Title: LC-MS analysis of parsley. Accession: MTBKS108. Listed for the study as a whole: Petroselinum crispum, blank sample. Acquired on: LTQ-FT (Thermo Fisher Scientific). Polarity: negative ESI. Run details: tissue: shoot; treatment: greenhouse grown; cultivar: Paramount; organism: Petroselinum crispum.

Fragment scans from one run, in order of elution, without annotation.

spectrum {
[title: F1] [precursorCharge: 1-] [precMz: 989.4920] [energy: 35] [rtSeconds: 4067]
m/z | Rel. Int.
----- | -----
306.0165 | 56
307.1373 | 29
308.1670 | 61
309.1758 | 18
471.0440 | 4
737.3187 | 6
813.2554 | 4
821.1284 | 11
826.8973 | 9
880.8442 | 66
881.4824 | 4
891.5116 | 8
917.5073 | 10
927.6666 | 23
945.1719 | 6
971.1050 | 100
}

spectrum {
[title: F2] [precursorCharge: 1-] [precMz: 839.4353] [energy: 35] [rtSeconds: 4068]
m/z | Rel. Int.
----- | -----
249.2687 | 8
250.0860 | 9
253.1544 | 22
266.1982 | 22
267.0912 | 12
284.0562 | 65
285.1227 | 45
310.2990 | 3
358.1829 | 7
372.0359 | 5
410.2404 | 6
428.2504 | 4
463.4663 | 5
502.2646 | 41
503.3223 | 100
517.2254 | 5
520.1339 | 43
521.2552 | 34
560.3157 | 4
589.2465 | 6
590.3875 | 9
607.4401 | 18
608.3514 | 15
752.5166 | 6
753.2036 | 46
782.4240 | 4
786.4118 | 3
796.5197 | 6
801.1743 | 4
822.2552 | 6
}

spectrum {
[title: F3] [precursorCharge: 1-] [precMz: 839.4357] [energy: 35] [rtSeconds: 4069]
m/z | Rel. Int.
----- | -----
249.1638 | 26
250.2467 | 18
253.1290 | 19
254.0677 | 11
264.2578 | 4
266.1208 | 17
267.2050 | 7
284.1178 | 96
285.0775 | 32
309.1692 | 5
411.3545 | 7
502.2396 | 100
503.2875 | 86
517.3944 | 5
520.1146 | 28
521.2109 | 29
531.8683 | 5
589.5767 | 4
607.2352 | 22
608.2068 | 20
678.6180 | 3
732.0408 | 7
752.2352 | 5
753.3193 | 41
786.5180 | 5
809.1902 | 6
824.7313 | 3
}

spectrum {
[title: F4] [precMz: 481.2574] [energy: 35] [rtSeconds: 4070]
m/z | Rel. Int.
----- | -----
153.0315 | 17
227.0250 | 3
245.0215 | 100
281.1958 | 6
330.9927 | 5
437.1209 | 3
}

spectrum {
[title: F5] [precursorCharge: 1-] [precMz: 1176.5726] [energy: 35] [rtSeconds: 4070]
m/z | Rel. Int.
----- | -----
545.4173 | 12
577.5743 | 6
667.8879 | 11
866.5548 | 6
904.4873 | 9
1003.4792 | 9
1061.2314 | 6
1064.4246 | 17
1075.9563 | 7
1090.3164 | 13
1115.4540 | 74
1133.3584 | 7
1149.3702 | 7
1159.4640 | 100
}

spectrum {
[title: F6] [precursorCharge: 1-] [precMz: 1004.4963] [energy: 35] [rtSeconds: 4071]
m/z | Rel. Int.
----- | -----
537.6505 | 38
631.5024 | 37
675.8834 | 38
793.2749 | 58
793.9055 | 14
794.7988 | 17
802.5559 | 33
843.3574 | 57
857.2421 | 28
878.0442 | 22
891.2517 | 39
908.6938 | 30
919.3031 | 22
943.7161 | 67
962.5308 | 80
986.0786 | 100
987.1364 | 45
988.0370 | 45
989.3422 | 60
}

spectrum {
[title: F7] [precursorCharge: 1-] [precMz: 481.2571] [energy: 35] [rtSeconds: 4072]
m/z | Rel. Int.
----- | -----
153.0600 | 11
169.0365 | 3
227.0611 | 4
245.0815 | 100
281.1725 | 7
435.3565 | 4
}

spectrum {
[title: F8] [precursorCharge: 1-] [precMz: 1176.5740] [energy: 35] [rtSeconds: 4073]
m/z | Rel. Int.
----- | -----
616.7296 | 20
1025.6991 | 5
1030.4380 | 8
1061.7102 | 20
1090.5151 | 48
1097.5580 | 9
1115.3635 | 75
1133.3645 | 7
1159.4379 | 100
}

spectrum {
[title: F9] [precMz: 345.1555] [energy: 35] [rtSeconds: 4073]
m/z | Rel. Int.
----- | -----
101.0021 | 3
160.9670 | 48
183.0532 | 100
214.9268 | 4
225.2533 | 3
235.1577 | 3
257.0735 | 6
270.0818 | 3
281.1149 | 19
283.2744 | 8
291.2908 | 3
299.1389 | 11
301.2368 | 36
309.2368 | 13
311.1278 | 6
314.2014 | 6
315.2464 | 3
326.2840 | 8
327.3224 | 96
328.3022 | 9
}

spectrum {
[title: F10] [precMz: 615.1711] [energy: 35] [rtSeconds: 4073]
m/z | Rel. Int.
----- | -----
307.1468 | 10
315.3714 | 6
349.0712 | 6
360.1910 | 3
425.1400 | 10
427.2289 | 57
435.3768 | 3
451.1487 | 13
461.8244 | 3
467.3598 | 3
469.2062 | 100
471.0548 | 59
472.6970 | 3
490.3911 | 4
494.7341 | 3
509.0781 | 15
513.0558 | 33
541.1559 | 7
553.4095 | 23
568.8066 | 5
569.5831 | 6
570.5999 | 4
571.4333 | 16
577.2247 | 6
585.0838 | 4
597.2872 | 25
}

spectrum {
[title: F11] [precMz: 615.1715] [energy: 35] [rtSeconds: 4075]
m/z | Rel. Int.
----- | -----
205.0604 | 4
269.0807 | 8
305.1889 | 3
307.1489 | 22
348.9940 | 6
407.2580 | 6
417.1974 | 5
425.0722 | 10
427.1810 | 29
451.0652 | 21
469.2380 | 69
471.1914 | 100
487.4160 | 3
499.0735 | 4
509.4099 | 13
513.1339 | 16
529.5665 | 5
542.5132 | 9
543.1810 | 4
553.3371 | 10
555.2120 | 12
569.3107 | 6
571.1071 | 14
579.5085 | 8
595.4179 | 4
596.6414 | 14
597.3301 | 19
612.7289 | 3
}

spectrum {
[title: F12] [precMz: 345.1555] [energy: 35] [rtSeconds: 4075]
m/z | Rel. Int.
----- | -----
100.9932 | 4
112.9951 | 7
159.1088 | 6
160.9973 | 63
183.1305 | 100
239.1067 | 3
255.1623 | 4
271.1932 | 4
281.0763 | 13
283.1441 | 8
299.2347 | 3
301.0833 | 45
309.2889 | 11
311.2250 | 3
327.2259 | 63
329.1854 | 15
}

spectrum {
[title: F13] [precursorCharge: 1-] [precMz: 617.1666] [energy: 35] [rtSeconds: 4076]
m/z | Rel. Int.
----- | -----
268.8694 | 3
288.7872 | 4
307.1000 | 7
409.2072 | 86
453.2640 | 32
471.1449 | 100
473.1703 | 4
480.7755 | 3
514.8810 | 7
557.3748 | 3
566.2767 | 5
573.2255 | 66
581.5547 | 6
585.2800 | 4
599.3643 | 9
}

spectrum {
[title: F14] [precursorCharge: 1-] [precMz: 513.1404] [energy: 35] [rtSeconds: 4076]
m/z | Rel. Int.
----- | -----
161.0938 | 5
162.9842 | 69
187.0102 | 4
214.0388 | 4
230.8118 | 6
249.2288 | 5
305.3211 | 3
307.3507 | 4
315.1241 | 5
323.2242 | 5
324.9169 | 4
340.3456 | 3
349.1970 | 100
368.3544 | 12
376.8434 | 3
393.3594 | 4
424.9922 | 8
439.1088 | 7
441.3235 | 5
450.2205 | 3
455.0305 | 12
466.2686 | 4
467.3129 | 34
469.2221 | 89
470.0123 | 5
477.4050 | 19
481.1422 | 5
493.4434 | 6
494.5607 | 6
495.4127 | 29
}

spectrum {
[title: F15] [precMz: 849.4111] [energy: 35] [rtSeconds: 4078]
m/z | Rel. Int.
----- | -----
285.2506 | 6
297.2075 | 10
300.9937 | 5
345.3244 | 8
499.3654 | 11
506.4683 | 13
529.5270 | 5
568.9421 | 9
609.2011 | 6
634.3546 | 15
635.1412 | 5
641.3757 | 16
659.3237 | 6
685.5259 | 16
687.4592 | 8
702.7632 | 20
713.3173 | 45
720.0106 | 7
761.7576 | 31
781.2685 | 13
785.5549 | 11
787.3436 | 6
789.7164 | 14
803.5519 | 52
805.2136 | 100
807.1293 | 11
815.1995 | 20
817.4371 | 10
818.4788 | 12
828.6622 | 9
831.3925 | 39
}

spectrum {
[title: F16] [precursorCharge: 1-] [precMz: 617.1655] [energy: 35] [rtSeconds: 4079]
m/z | Rel. Int.
----- | -----
289.0480 | 4
409.3329 | 100
427.3112 | 9
453.2205 | 36
465.2944 | 4
471.2098 | 84
473.1716 | 7
549.1205 | 3
555.1422 | 10
557.3064 | 4
571.1872 | 3
573.2200 | 66
596.4375 | 3
599.1486 | 22
}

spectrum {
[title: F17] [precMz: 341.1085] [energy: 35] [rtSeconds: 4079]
m/z | Rel. Int.
----- | -----
112.9724 | 16
118.8795 | 6
143.0641 | 7
160.9996 | 8
164.1015 | 4
179.0639 | 100
184.0650 | 6
184.8865 | 5
198.1854 | 5
199.1060 | 5
235.1889 | 3
237.1410 | 4
243.1065 | 4
253.2402 | 4
281.0461 | 8
283.2470 | 7
295.2856 | 12
296.2238 | 9
297.2383 | 23
310.3024 | 4
322.3224 | 11
323.2822 | 60
325.2319 | 20
326.2929 | 5
}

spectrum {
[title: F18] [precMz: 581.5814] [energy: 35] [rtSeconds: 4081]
m/z | Rel. Int.
----- | -----
239.1157 | 7
251.0792 | 5
253.1142 | 28
254.9886 | 6
269.0854 | 24
281.0790 | 11
331.1144 | 21
365.3925 | 7
381.2321 | 10
405.3666 | 14
411.1321 | 13
412.4005 | 7
414.3272 | 21
417.0096 | 11
473.4542 | 6
483.4865 | 30
491.5340 | 16
494.9313 | 12
497.4974 | 12
507.3480 | 11
509.5067 | 8
510.1326 | 5
519.5293 | 7
521.5989 | 20
535.2874 | 40
537.1632 | 100
538.3563 | 49
541.7949 | 6
545.3381 | 18
551.3215 | 20
552.2341 | 17
553.1899 | 9
553.8484 | 6
558.9304 | 10
563.1421 | 69
564.3845 | 14
}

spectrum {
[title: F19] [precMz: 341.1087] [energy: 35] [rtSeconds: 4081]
m/z | Rel. Int.
----- | -----
101.0206 | 4
112.9886 | 16
119.0636 | 3
130.8680 | 5
142.9354 | 15
160.8469 | 7
178.9821 | 100
182.8832 | 4
184.0211 | 3
199.1701 | 4
213.0934 | 3
223.1440 | 4
235.2126 | 5
243.1896 | 5
269.1039 | 3
275.0349 | 3
279.2609 | 14
295.0375 | 8
297.2233 | 28
299.1866 | 7
305.1570 | 4
321.0229 | 4
323.2529 | 90
324.4014 | 6
325.2925 | 15
326.1216 | 9
}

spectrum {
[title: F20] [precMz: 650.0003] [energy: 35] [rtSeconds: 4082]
m/z | Rel. Int.
----- | -----
263.2612 | 13
274.1061 | 3
313.3734 | 4
362.1582 | 8
385.0754 | 4
405.2922 | 4
417.2917 | 9
433.2950 | 4
449.2403 | 4
463.3394 | 5
476.2598 | 7
487.7512 | 5
493.2155 | 4
515.1844 | 8
519.4274 | 5
523.0544 | 6
543.2855 | 11
545.0748 | 8
555.2331 | 8
564.4515 | 4
589.1328 | 30
599.1638 | 3
603.2880 | 34
604.1923 | 32
605.2692 | 100
606.2463 | 65
607.3539 | 6
612.5234 | 5
614.1734 | 8
617.2592 | 14
620.0601 | 12
631.6559 | 9
632.3444 | 33
633.0539 | 8
640.9035 | 19
}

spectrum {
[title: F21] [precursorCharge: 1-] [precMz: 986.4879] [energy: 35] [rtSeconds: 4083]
m/z | Rel. Int.
----- | -----
288.1152 | 8
306.1080 | 100
834.6648 | 5
899.5092 | 4
906.4712 | 4
924.5088 | 14
968.2649 | 19
}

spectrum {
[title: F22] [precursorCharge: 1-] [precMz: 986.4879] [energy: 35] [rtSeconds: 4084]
m/z | Rel. Int.
----- | -----
288.3458 | 5
306.1077 | 100
307.0777 | 97
681.2798 | 8
765.4615 | 8
813.3942 | 11
851.4711 | 5
878.4539 | 5
900.5671 | 3
919.6355 | 14
925.3977 | 36
927.4714 | 3
943.3146 | 12
943.9230 | 8
969.4089 | 27
}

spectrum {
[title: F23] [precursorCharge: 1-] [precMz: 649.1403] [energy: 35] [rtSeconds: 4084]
m/z | Rel. Int.
----- | -----
432.1168 | 4
571.1238 | 4
575.6721 | 5
581.8472 | 3
603.6438 | 6
604.5431 | 9
606.2062 | 100
607.2218 | 5
614.1453 | 8
633.6669 | 6
}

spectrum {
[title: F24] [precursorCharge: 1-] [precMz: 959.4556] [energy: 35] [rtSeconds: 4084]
m/z | Rel. Int.
----- | -----
326.3305 | 19
342.1674 | 8
360.2035 | 36
447.4398 | 4
458.3438 | 3
488.5538 | 6
502.0206 | 11
578.1681 | 11
596.3173 | 35
605.5143 | 4
709.5490 | 6
720.4460 | 14
727.4225 | 5
733.8834 | 3
748.3071 | 3
797.3674 | 9
828.2838 | 33
837.5473 | 9
840.4615 | 4
843.2920 | 5
854.5222 | 6
872.3965 | 100
898.6387 | 11
915.2161 | 47
941.4412 | 19
}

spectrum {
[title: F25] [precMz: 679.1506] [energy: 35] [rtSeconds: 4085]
m/z | Rel. Int.
----- | -----
563.2615 | 4
618.7814 | 4
633.2379 | 4
635.1285 | 100
660.8075 | 12
}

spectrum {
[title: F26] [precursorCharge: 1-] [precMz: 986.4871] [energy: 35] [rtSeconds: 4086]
m/z | Rel. Int.
----- | -----
288.1803 | 14
306.0273 | 100
801.7550 | 3
857.2799 | 3
906.6432 | 4
924.3394 | 34
954.7041 | 17
968.1553 | 85
968.8707 | 4
}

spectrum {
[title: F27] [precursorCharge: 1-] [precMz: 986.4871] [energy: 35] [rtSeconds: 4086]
m/z | Rel. Int.
----- | -----
288.2379 | 3
306.1362 | 100
307.1611 | 24
563.2108 | 9
604.7545 | 6
605.3640 | 4
645.3920 | 7
662.1549 | 4
731.3463 | 6
827.2793 | 6
833.1914 | 4
858.2417 | 7
871.0985 | 5
880.8171 | 6
902.8485 | 3
909.6909 | 8
925.5542 | 24
942.7736 | 3
943.4902 | 10
950.8840 | 8
956.6802 | 8
957.6919 | 4
968.9381 | 20
969.6643 | 8
}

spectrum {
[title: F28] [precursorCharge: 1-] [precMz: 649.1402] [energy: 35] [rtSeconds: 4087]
m/z | Rel. Int.
----- | -----
341.2776 | 3
344.1987 | 4
406.0791 | 4
413.2915 | 7
417.9155 | 3
499.0341 | 5
520.3765 | 3
586.8085 | 4
588.2756 | 8
588.9749 | 5
604.3262 | 12
605.3469 | 3
606.2250 | 100
619.4106 | 4
}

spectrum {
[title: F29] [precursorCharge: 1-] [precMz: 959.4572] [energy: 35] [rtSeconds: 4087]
m/z | Rel. Int.
----- | -----
326.1701 | 9
342.0813 | 3
360.2386 | 28
368.7930 | 4
488.2300 | 5
491.3109 | 5
502.2332 | 13
578.2194 | 9
596.1642 | 35
622.1469 | 6
720.4529 | 13
727.2340 | 18
796.9440 | 3
797.9014 | 3
828.4894 | 15
837.5256 | 3
872.4995 | 100
898.3361 | 19
915.3028 | 12
941.2693 | 5
}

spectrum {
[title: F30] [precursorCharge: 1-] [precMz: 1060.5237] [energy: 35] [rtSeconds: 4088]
m/z | Rel. Int.
----- | -----
306.0860 | 15
347.9238 | 6
594.5342 | 5
687.8162 | 11
702.4034 | 5
725.2549 | 7
751.4946 | 4
824.3064 | 6
825.3167 | 6
869.6119 | 12
888.5974 | 11
895.2673 | 10
913.4691 | 5
931.4781 | 19
939.5743 | 18
964.6262 | 13
980.6189 | 8
996.6230 | 6
998.6029 | 60
1006.4014 | 21
1013.8793 | 19
1014.8579 | 11
1024.1317 | 23
1035.8135 | 3
1042.2974 | 100
1043.4622 | 5
1058.2383 | 5
}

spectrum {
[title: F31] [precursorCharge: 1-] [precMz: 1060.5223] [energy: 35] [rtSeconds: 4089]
m/z | Rel. Int.
----- | -----
306.0988 | 33
563.3088 | 4
730.6641 | 15
751.5515 | 11
768.8238 | 3
769.4380 | 8
895.2930 | 4
931.2699 | 10
931.8781 | 5
960.0256 | 3
973.3704 | 3
980.3163 | 10
998.3779 | 87
1006.2249 | 8
1013.7083 | 18
1014.6172 | 10
1024.3928 | 43
1028.3892 | 4
1032.8359 | 8
1042.4692 | 100
}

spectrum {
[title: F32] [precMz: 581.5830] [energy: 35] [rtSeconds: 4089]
m/z | Rel. Int.
----- | -----
252.9018 | 15
254.2717 | 18
280.8555 | 38
315.2303 | 43
331.1621 | 34
380.8151 | 13
409.7887 | 18
419.4892 | 34
449.1021 | 20
453.3637 | 17
455.0800 | 17
467.8953 | 19
481.0489 | 28
485.2099 | 22
491.4578 | 20
504.9835 | 12
507.5032 | 38
510.3370 | 18
520.8222 | 43
535.3080 | 54
536.0518 | 35
537.2485 | 100
538.4720 | 38
539.5902 | 23
541.2599 | 17
543.4360 | 18
545.2791 | 20
547.6503 | 17
549.3217 | 19
551.5898 | 55
553.4565 | 17
559.1437 | 17
560.9617 | 18
562.7286 | 28
563.4100 | 36
564.5643 | 37
}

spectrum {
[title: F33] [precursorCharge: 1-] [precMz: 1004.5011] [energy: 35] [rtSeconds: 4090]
m/z | Rel. Int.
----- | -----
305.9657 | 86
308.2386 | 48
430.1858 | 68
646.3764 | 47
768.3312 | 91
795.0453 | 37
810.3848 | 48
820.9028 | 75
828.2596 | 61
896.2998 | 40
920.5211 | 100
942.8043 | 75
960.4987 | 99
987.0156 | 55
}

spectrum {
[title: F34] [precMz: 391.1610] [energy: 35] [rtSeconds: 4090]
m/z | Rel. Int.
----- | -----
183.1393 | 4
211.1285 | 3
333.2136 | 4
345.1729 | 100
347.3406 | 4
372.3371 | 7
373.3442 | 11
}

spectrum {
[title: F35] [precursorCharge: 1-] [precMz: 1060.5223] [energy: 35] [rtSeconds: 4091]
m/z | Rel. Int.
----- | -----
306.0412 | 14
374.9258 | 5
648.4491 | 7
683.9877 | 4
718.5887 | 5
730.7836 | 7
852.2108 | 11
870.3091 | 4
895.6610 | 6
896.6541 | 14
899.1588 | 8
913.4934 | 6
925.3866 | 15
932.2216 | 29
940.3466 | 9
981.5190 | 22
998.6372 | 13
999.5530 | 50
1014.9453 | 25
1017.3413 | 7
1025.2142 | 41
1043.2894 | 100
}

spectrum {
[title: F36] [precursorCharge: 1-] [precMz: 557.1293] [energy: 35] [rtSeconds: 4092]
m/z | Rel. Int.
----- | -----
513.1354 | 100
}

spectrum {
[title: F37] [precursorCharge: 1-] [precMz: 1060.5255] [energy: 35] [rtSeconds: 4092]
m/z | Rel. Int.
----- | -----
306.0640 | 39
307.3536 | 10
651.2149 | 9
702.2198 | 5
718.0658 | 8
725.5930 | 10
733.5999 | 5
743.7886 | 17
770.4052 | 8
788.2142 | 10
846.8125 | 8
870.2854 | 6
931.8873 | 12
932.7507 | 7
942.8674 | 4
998.2949 | 9
999.2993 | 100
1000.0437 | 13
1007.2932 | 20
1015.0439 | 20
1017.0532 | 8
1025.5038 | 42
1043.3347 | 45
1044.7708 | 3
}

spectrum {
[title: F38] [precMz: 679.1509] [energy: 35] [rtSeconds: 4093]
m/z | Rel. Int.
----- | -----
634.1741 | 6
635.1827 | 100
643.0323 | 3
}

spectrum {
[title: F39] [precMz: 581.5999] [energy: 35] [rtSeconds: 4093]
m/z | Rel. Int.
----- | -----
219.1384 | 15
222.9769 | 10
269.1398 | 16
281.0783 | 40
285.0708 | 11
319.2425 | 12
327.0539 | 15
331.1476 | 22
365.2938 | 10
381.1707 | 18
387.1244 | 15
393.3596 | 14
441.8516 | 13
447.4484 | 15
449.2610 | 34
485.1002 | 16
495.4871 | 21
496.7524 | 15
501.4343 | 11
505.1525 | 11
507.3963 | 11
509.2822 | 41
511.4879 | 17
519.4281 | 16
521.1887 | 56
522.5220 | 17
523.4229 | 16
535.1879 | 100
537.2962 | 43
538.5097 | 26
545.3535 | 24
546.5312 | 27
559.0344 | 14
561.0131 | 29
563.4514 | 46
564.2913 | 31
}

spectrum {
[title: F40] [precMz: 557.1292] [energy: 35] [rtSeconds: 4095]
m/z | Rel. Int.
----- | -----
349.2516 | 4
471.1251 | 5
511.0225 | 4
513.1774 | 100
539.0032 | 5
}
